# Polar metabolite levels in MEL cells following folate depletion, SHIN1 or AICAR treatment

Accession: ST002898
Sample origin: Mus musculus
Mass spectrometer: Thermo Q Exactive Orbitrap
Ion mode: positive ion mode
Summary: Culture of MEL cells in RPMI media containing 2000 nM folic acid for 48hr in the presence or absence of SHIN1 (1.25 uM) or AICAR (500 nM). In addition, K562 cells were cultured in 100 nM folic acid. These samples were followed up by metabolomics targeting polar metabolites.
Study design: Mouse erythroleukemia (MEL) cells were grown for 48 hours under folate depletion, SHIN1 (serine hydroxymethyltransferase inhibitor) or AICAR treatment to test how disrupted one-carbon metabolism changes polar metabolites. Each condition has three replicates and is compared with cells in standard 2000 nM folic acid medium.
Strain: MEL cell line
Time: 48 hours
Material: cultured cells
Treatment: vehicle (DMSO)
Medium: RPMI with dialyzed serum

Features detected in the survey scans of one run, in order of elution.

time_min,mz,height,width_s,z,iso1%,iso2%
3.30,278.104,2.1e6,9,1,10,-
3.30,200.103,1.7e6,26,-,-,-
3.30,299.105,1.2e6,7,1,12,-
3.30,386.138,1.2e6,7,1,23,-
3.30,384.158,1.2e6,9,1,17,-
3.30,295.064,1.1e6,11,-,-,-
3.30,198.076,1.0e6,19,-,-,-
3.30,453.103,9.3e5,9,-,-,-
3.30,287.099,8.9e5,15,-,-,-
3.30,484.148,8.7e5,9,1,19,-
3.30,355.064,7.8e5,13,-,-,-
3.30,279.135,4.5e5,14,-,-,-
3.30,213.099,4.3e5,44,-,-,-
3.30,397.150,4.3e5,8,-,-,-
3.30,385.141,4.1e5,7,-,-,-
3.30,277.109,4.0e5,6,-,-,-
3.30,469.184,3.7e5,7,-,-,-
3.30,364.105,3.6e5,16,-,-,-
3.30,378.121,3.5e5,9,-,-,-
3.30,187.061,3.4e5,17,-,-,-
3.30,374.092,3.1e5,9,-,-,-
3.30,414.082,3.0e5,10,-,-,-
3.30,401.100,2.8e5,11,-,-,-
3.30,271.056,2.6e5,9,-,-,-
3.30,146.165,2.5e5,11,-,-,-
3.30,347.126,2.5e5,6,-,-,-
3.30,298.109,2.4e5,6,-,-,-
3.30,454.099,2.0e6,7,-,-,-
3.30,359.126,6.8e5,10,-,-,-
3.30,470.132,5.8e5,10,1,14,-
3.30,387.071,5.7e5,14,-,-,-
3.30,372.108,3.6e5,10,-,-,-
3.32,398.147,1.4e6,8,1,16,-
3.32,243.061,7.2e5,29,-,-,-
3.32,442.137,4.2e5,10,-,-,-
3.32,532.131,4.1e5,10,-,-,-
3.32,383.161,3.4e5,8,-,-,-
3.32,198.051,2.9e5,10,-,-,-
3.32,240.098,2.5e5,7,-,-,-
3.32,507.169,2.4e5,9,-,-,-
3.35,209.053,1.6e6,14,-,-,-
3.35,500.176,1.1e6,19,-,-,-
3.35,427.161,9.0e5,9,-,-,-
3.35,188.069,7.0e5,16,-,-,-
3.35,408.114,6.4e5,25,-,-,-
3.35,508.165,6.3e5,7,1,12,-
3.35,206.103,5.4e5,21,-,-,-
3.35,126.055,5.3e5,14,-,-,-
3.35,261.072,5.0e5,15,-,-,-
3.35,486.089,4.2e5,9,1,11,-
3.35,703.575,3.5e5,6,-,-,-
3.35,336.093,3.1e5,23,-,-,-
3.35,596.146,3.1e5,7,-,-,-
3.35,499.182,2.7e5,7,-,-,-
3.35,318.100,2.6e5,7,-,-,-
3.35,381.119,1.0e6,17,-,-,-
3.35,508.077,2.8e5,16,-,-,-
3.37,344.114,1.2e6,14,-,-,-
3.37,194.084,9.6e5,19,-,-,-
3.37,253.067,7.0e5,16,-,-,-
3.37,370.105,5.5e5,16,-,-,-
3.37,207.038,4.4e5,13,-,-,-
3.37,272.088,4.3e5,23,-,-,-
3.37,540.155,3.6e5,13,-,-,-
3.37,131.034,3.0e5,9,-,-,-
3.37,394.116,2.8e5,10,-,-,-
3.37,770.604,2.8e5,17,-,-,-
3.37,495.163,2.7e5,14,-,-,-
3.37,284.233,2.5e5,19,-,-,-
3.37,273.060,4.9e5,18,-,-,-
3.39,215.017,1.5e6,17,-,-,-
3.39,126.066,9.0e5,14,-,-,-
3.39,339.109,6.4e5,11,-,-,-
3.39,185.082,6.2e5,20,-,-,-
3.39,347.054,6.1e5,13,-,-,-
3.39,187.081,5.4e5,7,-,-,-
3.39,350.038,4.4e5,14,-,-,-
3.39,273.064,4.4e5,11,-,-,-
3.39,341.098,4.0e5,20,-,-,-
3.39,177.087,2.8e5,9,-,-,-
3.39,513.174,2.7e5,11,-,-,-
3.39,446.158,2.6e5,11,-,-,-
3.40,255.034,1.7e6,16,-,-,-
3.40,435.055,1.4e6,15,-,-,-
3.40,254.038,4.8e5,15,-,-,-
3.40,451.007,3.3e5,13,-,-,-
3.42,109.040,7.1e5,27,-,-,-
3.42,404.103,4.3e5,16,-,-,-
3.42,389.029,4.1e5,11,-,-,-
3.42,165.014,3.8e5,17,-,-,-
3.42,159.046,3.7e5,11,-,-,-
3.42,319.060,3.6e5,13,-,-,-
3.42,307.054,3.4e5,16,-,-,-
3.42,392.136,2.7e5,7,-,-,-
3.44,588.139,2.2e6,13,1,22,-
3.44,290.093,2.0e6,13,-,-,-
3.44,587.142,1.5e6,14,-,-,-
3.44,277.016,1.3e6,16,-,-,-
3.44,428.107,1.0e6,13,-,-,-
3.44,340.124,8.4e5,16,-,-,-
